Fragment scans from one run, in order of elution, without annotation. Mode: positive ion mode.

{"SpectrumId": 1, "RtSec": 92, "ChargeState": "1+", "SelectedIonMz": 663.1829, "ions": [[143.082, 999], [148.040, 249], [530.137, 120], [290.114, 119], [186.088, 60], [144.012, 54], [156.011, 53], [144.085, 42]]}

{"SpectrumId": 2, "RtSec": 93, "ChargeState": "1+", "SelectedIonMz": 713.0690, "ions": [[179.041, 999], [285.048, 824], [177.044, 725], [338.051, 552], [340.048, 526], [287.044, 503], [283.051, 376], [336.053, 243], [88.064, 172], [91.931, 163], [71.038, 160], [181.038, 99], [393.049, 87], [391.053, 83], [143.082, 72], [289.044, 53], [385.351, 48], [172.195, 45], [263.756, 43]]}

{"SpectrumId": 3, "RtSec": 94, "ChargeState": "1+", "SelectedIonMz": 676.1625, "ions": [[143.082, 999], [148.040, 235], [141.978, 119], [91.931, 100], [290.117, 92], [186.088, 64], [539.494, 57], [390.697, 55], [89.060, 51], [66.045, 50]]}

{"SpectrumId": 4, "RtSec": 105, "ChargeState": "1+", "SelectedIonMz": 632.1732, "ions": [[143.082, 999], [148.040, 401], [226.022, 251], [290.114, 217], [91.933, 166], [139.032, 97], [199.011, 50], [484.127, 46]]}

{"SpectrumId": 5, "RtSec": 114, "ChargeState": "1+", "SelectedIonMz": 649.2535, "ions": [[299.140, 999], [59.061, 441], [649.253, 214], [300.143, 137], [255.113, 119], [301.117, 115], [326.126, 71], [143.082, 68], [428.157, 66], [271.144, 63], [283.109, 60], [239.119, 52]]}

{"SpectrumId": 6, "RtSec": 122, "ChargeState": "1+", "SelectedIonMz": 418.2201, "ions": [[119.086, 999], [120.089, 690], [121.093, 174]]}

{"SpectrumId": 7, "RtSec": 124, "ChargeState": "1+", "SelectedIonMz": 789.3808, "ions": [[437.195, 999], [438.198, 168], [375.179, 125], [91.931, 85]]}

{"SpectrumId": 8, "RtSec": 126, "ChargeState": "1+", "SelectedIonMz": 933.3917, "ions": [[519.189, 999], [518.178, 260], [517.174, 248], [520.193, 134], [437.194, 78], [487.163, 41]]}

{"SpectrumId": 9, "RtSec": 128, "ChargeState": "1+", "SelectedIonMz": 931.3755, "ions": [[517.174, 999], [518.178, 148], [437.195, 101]]}

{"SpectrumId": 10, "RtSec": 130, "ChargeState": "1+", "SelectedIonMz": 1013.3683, "ions": [[517.175, 999], [549.200, 747], [487.163, 478], [519.187, 306], [518.178, 304], [550.201, 77]]}

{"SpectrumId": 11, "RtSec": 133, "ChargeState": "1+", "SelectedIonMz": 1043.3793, "ions": [[517.174, 999], [549.201, 771], [518.174, 157], [550.200, 106], [127.016, 43]]}

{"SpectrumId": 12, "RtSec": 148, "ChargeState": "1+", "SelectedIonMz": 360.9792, "ions": [[116.053, 999], [360.979, 522], [88.022, 403], [231.971, 119], [59.061, 98], [59.991, 89], [80.949, 87], [72.082, 44], [118.049, 41], [91.931, 40]]}

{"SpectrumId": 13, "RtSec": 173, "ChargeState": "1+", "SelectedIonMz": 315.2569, "ions": [[279.280, 999], [315.257, 349], [280.283, 150]]}

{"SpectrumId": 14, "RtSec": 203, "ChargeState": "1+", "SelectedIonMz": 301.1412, "ions": [[301.142, 999], [106.065, 66], [102.092, 46], [91.931, 46], [100.077, 18], [123.117, 16], [164.921, 13], [93.058, 11], [162.869, 11], [134.821, 11], [124.964, 10]]}

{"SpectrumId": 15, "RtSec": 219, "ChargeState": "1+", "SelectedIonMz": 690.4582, "ions": [[259.170, 999], [203.107, 175], [260.172, 123], [91.931, 60], [57.071, 57], [59.061, 50]]}

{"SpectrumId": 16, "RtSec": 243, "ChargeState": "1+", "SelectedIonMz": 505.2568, "ions": [[59.061, 999], [505.257, 374]]}

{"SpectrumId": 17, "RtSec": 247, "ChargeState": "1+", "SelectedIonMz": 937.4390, "ions": [[659.289, 999], [301.142, 907], [660.292, 238], [91.929, 72]]}

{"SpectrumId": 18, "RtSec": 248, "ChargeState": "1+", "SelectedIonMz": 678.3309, "ions": [[637.306, 999], [581.244, 775], [337.024, 611], [525.181, 515], [393.087, 309], [83.050, 287], [147.117, 284], [638.310, 267], [57.071, 196], [582.248, 181], [469.119, 148], [526.185, 99], [239.047, 98], [338.028, 48], [227.047, 47], [91.055, 46], [141.070, 44], [175.016, 43]]}

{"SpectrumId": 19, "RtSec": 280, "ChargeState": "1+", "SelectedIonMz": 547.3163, "ions": [[261.088, 999], [229.061, 558], [185.072, 173], [262.090, 86], [146.982, 68], [59.061, 66], [91.932, 41]]}

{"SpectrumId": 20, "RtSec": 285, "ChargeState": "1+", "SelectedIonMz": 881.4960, "ions": [[169.134, 999], [98.097, 255], [637.307, 126], [91.932, 116]]}

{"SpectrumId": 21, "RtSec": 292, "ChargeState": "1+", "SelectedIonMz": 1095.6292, "ions": [[427.304, 999], [691.315, 409], [428.309, 163], [184.074, 128], [692.316, 110]]}

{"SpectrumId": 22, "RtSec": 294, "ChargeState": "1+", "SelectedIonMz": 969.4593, "ions": [[691.316, 999], [692.317, 223], [91.934, 105], [91.928, 63], [184.074, 56], [573.164, 43]]}

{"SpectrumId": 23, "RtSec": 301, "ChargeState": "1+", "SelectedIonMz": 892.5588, "ions": [[219.102, 999], [259.170, 904], [163.039, 628], [203.107, 235], [892.550, 140], [91.933, 132], [219.175, 69], [260.173, 68]]}

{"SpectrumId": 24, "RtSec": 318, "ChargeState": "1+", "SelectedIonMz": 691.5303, "ions": [[691.529, 999], [59.061, 40], [184.074, 38], [91.930, 36], [470.575, 24], [262.164, 24], [420.006, 22], [79.055, 20], [144.098, 20], [88.982, 19], [154.833, 19], [113.110, 17], [57.011, 17]]}

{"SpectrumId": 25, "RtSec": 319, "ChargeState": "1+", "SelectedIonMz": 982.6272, "ions": [[259.170, 999], [203.107, 218], [260.173, 105], [184.074, 77], [219.102, 75], [163.040, 43]]}

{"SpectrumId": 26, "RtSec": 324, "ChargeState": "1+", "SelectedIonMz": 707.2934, "ions": [[707.292, 999], [197.004, 388], [59.061, 145], [83.050, 61], [385.162, 59], [91.928, 55], [91.934, 44], [147.117, 34], [96.882, 16]]}

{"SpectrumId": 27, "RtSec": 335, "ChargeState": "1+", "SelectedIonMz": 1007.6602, "ions": [[184.074, 999], [91.932, 241], [86.097, 227], [125.000, 145]]}

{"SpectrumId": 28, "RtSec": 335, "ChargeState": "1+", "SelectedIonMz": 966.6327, "ions": [[259.170, 999], [203.107, 194], [260.173, 120], [188.084, 41]]}

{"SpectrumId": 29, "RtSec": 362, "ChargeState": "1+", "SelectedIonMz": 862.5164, "ions": [[184.074, 999], [86.097, 192], [862.511, 116], [91.930, 115], [125.000, 105]]}

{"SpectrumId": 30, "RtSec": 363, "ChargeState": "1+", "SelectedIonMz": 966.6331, "ions": [[219.102, 999], [259.170, 916], [163.039, 569], [203.107, 249], [91.930, 231], [184.074, 230], [219.175, 181], [163.112, 70], [86.097, 65], [746.400, 65], [260.174, 47], [542.293, 45], [763.413, 44], [810.698, 43], [188.084, 42]]}

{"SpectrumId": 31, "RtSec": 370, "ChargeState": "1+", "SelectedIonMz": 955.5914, "ions": [[184.074, 999], [955.602, 492], [86.097, 210], [125.000, 150], [219.174, 71], [185.077, 43]]}

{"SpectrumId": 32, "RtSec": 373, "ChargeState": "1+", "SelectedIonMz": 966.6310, "ions": [[259.170, 999], [203.107, 185], [260.173, 148], [219.175, 71], [184.074, 53]]}

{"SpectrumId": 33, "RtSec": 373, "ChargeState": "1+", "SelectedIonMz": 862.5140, "ions": [[184.074, 999], [86.097, 166], [862.509, 144], [125.001, 103]]}

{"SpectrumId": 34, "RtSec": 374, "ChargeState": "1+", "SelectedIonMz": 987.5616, "ions": [[987.566, 999], [184.074, 610], [954.566, 259], [86.097, 182], [91.929, 125], [955.554, 70], [293.036, 37], [161.080, 34], [109.863, 33]]}

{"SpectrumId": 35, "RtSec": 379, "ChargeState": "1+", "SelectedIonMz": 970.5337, "ions": [[184.074, 999], [86.097, 186], [970.534, 180], [125.000, 117], [185.078, 63], [938.587, 61]]}

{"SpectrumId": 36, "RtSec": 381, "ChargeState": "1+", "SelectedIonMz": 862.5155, "ions": [[184.074, 999], [86.097, 171], [862.512, 119], [125.000, 107]]}

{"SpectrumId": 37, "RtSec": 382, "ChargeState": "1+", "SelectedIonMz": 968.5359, "ions": [[184.074, 999], [86.097, 169], [968.528, 155], [259.170, 134], [125.000, 121], [260.173, 77], [91.929, 68]]}

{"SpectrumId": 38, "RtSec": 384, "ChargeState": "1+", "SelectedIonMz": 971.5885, "ions": [[184.074, 999], [86.097, 187], [91.929, 159], [897.510, 110], [185.077, 76], [125.000, 74]]}

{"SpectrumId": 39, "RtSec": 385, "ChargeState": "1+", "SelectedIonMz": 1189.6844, "ions": [[1189.683, 999], [184.074, 181], [91.929, 164], [911.465, 37], [747.387, 33], [125.000, 32], [1161.689, 32], [429.217, 30], [222.136, 27], [638.512, 25], [259.171, 24], [968.520, 23], [301.159, 21], [93.916, 20]]}

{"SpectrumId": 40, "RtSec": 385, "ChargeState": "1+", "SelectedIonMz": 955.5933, "ions": [[955.592, 999], [184.074, 865], [86.097, 224], [91.933, 130], [219.176, 46], [369.206, 44], [125.001, 41]]}

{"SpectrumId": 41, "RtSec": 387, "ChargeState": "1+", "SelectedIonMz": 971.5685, "ions": [[971.567, 999], [184.074, 320], [86.097, 72], [125.000, 61], [897.509, 47], [107.954, 38], [91.930, 35], [185.077, 25], [107.946, 14], [898.520, 14], [108.065, 14]]}

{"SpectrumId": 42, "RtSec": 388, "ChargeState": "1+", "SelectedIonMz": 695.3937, "ions": [[59.061, 999], [695.393, 580], [118.971, 49], [88.113, 45], [85.029, 43]]}

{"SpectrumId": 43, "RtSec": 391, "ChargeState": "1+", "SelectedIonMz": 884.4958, "ions": [[629.476, 999], [884.496, 613], [86.097, 495], [184.074, 432], [146.982, 351], [630.483, 259], [825.415, 127], [71.074, 94], [91.928, 50]]}

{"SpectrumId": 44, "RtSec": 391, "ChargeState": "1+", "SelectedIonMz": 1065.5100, "ions": [[132.905, 999], [184.074, 294], [1065.508, 144], [86.097, 83], [91.933, 44], [125.000, 42]]}

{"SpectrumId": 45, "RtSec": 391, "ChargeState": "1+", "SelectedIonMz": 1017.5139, "ions": [[84.912, 999], [184.074, 568], [1017.515, 258], [86.097, 134], [125.000, 66]]}

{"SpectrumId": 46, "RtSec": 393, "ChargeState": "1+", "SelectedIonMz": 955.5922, "ions": [[955.594, 999], [184.074, 361], [219.175, 88], [86.097, 84], [369.204, 73], [301.178, 55], [677.400, 47], [125.000, 44], [703.424, 27], [443.242, 25], [185.078, 19], [473.254, 18], [427.247, 18]]}

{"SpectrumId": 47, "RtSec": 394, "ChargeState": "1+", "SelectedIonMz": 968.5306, "ions": [[184.074, 999], [86.097, 203], [259.170, 129], [968.535, 124], [125.000, 114], [260.174, 70]]}

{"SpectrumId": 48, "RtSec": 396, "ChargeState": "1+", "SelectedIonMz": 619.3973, "ions": [[184.074, 999], [261.087, 314], [215.081, 285], [130.066, 225], [86.097, 167], [155.061, 115], [201.067, 107], [619.400, 92], [125.000, 88], [171.055, 87], [183.056, 81], [158.060, 49]]}

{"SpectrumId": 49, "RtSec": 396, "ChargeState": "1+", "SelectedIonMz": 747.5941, "ions": [[747.595, 999], [91.930, 166], [184.074, 77], [89.060, 39], [133.086, 33], [83.067, 33], [298.056, 26], [653.261, 25], [181.206, 21], [111.069, 20]]}

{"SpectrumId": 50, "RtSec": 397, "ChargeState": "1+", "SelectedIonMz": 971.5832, "ions": [[184.074, 999], [971.574, 327], [86.097, 221], [897.513, 127], [125.000, 115], [185.077, 62], [898.512, 55], [938.586, 55]]}

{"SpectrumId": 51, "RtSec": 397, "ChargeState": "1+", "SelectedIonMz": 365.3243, "ions": [[365.325, 999], [99.064, 137], [81.053, 38], [91.933, 31], [291.287, 19], [347.315, 11], [91.927, 8], [63.042, 7], [88.113, 6]]}

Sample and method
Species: Homo sapiens
Acquired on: Q-Exactive
Preparation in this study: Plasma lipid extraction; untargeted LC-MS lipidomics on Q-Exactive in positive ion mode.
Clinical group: early-stage lung cancer
Method: positive mode LC-MS, Q-Exactive
Material: plasma
Study: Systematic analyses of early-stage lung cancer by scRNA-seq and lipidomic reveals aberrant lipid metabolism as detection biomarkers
